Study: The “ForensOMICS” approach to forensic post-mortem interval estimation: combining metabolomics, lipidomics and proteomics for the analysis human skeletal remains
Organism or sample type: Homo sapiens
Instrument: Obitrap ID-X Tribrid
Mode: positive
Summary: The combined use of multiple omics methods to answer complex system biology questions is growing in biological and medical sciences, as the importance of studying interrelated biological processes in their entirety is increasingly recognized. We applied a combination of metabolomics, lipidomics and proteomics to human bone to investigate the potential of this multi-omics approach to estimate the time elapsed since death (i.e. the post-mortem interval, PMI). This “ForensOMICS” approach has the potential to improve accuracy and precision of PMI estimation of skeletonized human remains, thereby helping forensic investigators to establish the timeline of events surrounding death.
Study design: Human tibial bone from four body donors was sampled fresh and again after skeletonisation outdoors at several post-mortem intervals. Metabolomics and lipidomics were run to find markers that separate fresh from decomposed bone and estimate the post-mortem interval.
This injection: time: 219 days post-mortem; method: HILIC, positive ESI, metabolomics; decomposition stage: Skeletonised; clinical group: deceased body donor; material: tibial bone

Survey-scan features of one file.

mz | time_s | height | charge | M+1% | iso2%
892.540 | 373 | 4.7e4 | - | - | -
584.472 | 373 | 4.7e4 | - | - | -
385.379 | 373 | 4.7e4 | - | - | -
651.789 | 373 | 4.6e4 | - | - | -
195.112 | 373 | 4.6e4 | - | - | -
198.127 | 373 | 4.4e4 | - | - | -
597.381 | 373 | 4.3e4 | - | - | -
627.435 | 373 | 4.3e4 | - | - | -
965.716 | 373 | 4.3e4 | - | - | -
518.316 | 373 | 4.1e4 | - | - | -
227.175 | 373 | 4.1e4 | - | - | -
569.067 | 373 | 4.0e4 | - | - | -
134.117 | 373 | 4.0e4 | - | - | -
597.512 | 373 | 4.0e4 | - | - | -
125.986 | 373 | 4.0e4 | - | - | -
510.436 | 373 | 3.8e4 | - | - | -
111.055 | 373 | 3.6e4 | - | - | -
582.592 | 373 | 3.6e4 | - | - | -
644.909 | 373 | 3.5e4 | - | - | -
364.342 | 373 | 3.2e4 | - | - | -
127.058 | 373 | 3.2e4 | - | - | -
727.526 | 373 | 4.8e4 | - | - | -
801.062 | 373 | 4.3e4 | - | - | -
716.436 | 373 | 4.0e4 | - | - | -
140.995 | 373 | 3.9e4 | - | - | -
910.123 | 373 | 3.4e4 | - | - | -
950.724 | 373 | 3.3e4 | - | - | -
553.486 | 373 | 3.2e4 | - | - | -
695.509 | 375 | 4.4e4 | - | - | -
578.746 | 375 | 4.0e4 | - | - | -
582.705 | 375 | 3.2e4 | - | - | -
208.108 | 375 | 3.9e4 | - | - | -
125.071 | 376 | 7.2e4 | - | - | -
924.139 | 376 | 6.8e4 | - | - | -
115.086 | 376 | 6.7e4 | - | - | -
859.103 | 376 | 5.0e4 | - | - | -
564.071 | 376 | 4.9e4 | - | - | -
929.575 | 376 | 4.4e4 | - | - | -
607.457 | 376 | 4.1e4 | 2 | 111 | -
881.116 | 376 | 3.4e4 | - | - | -
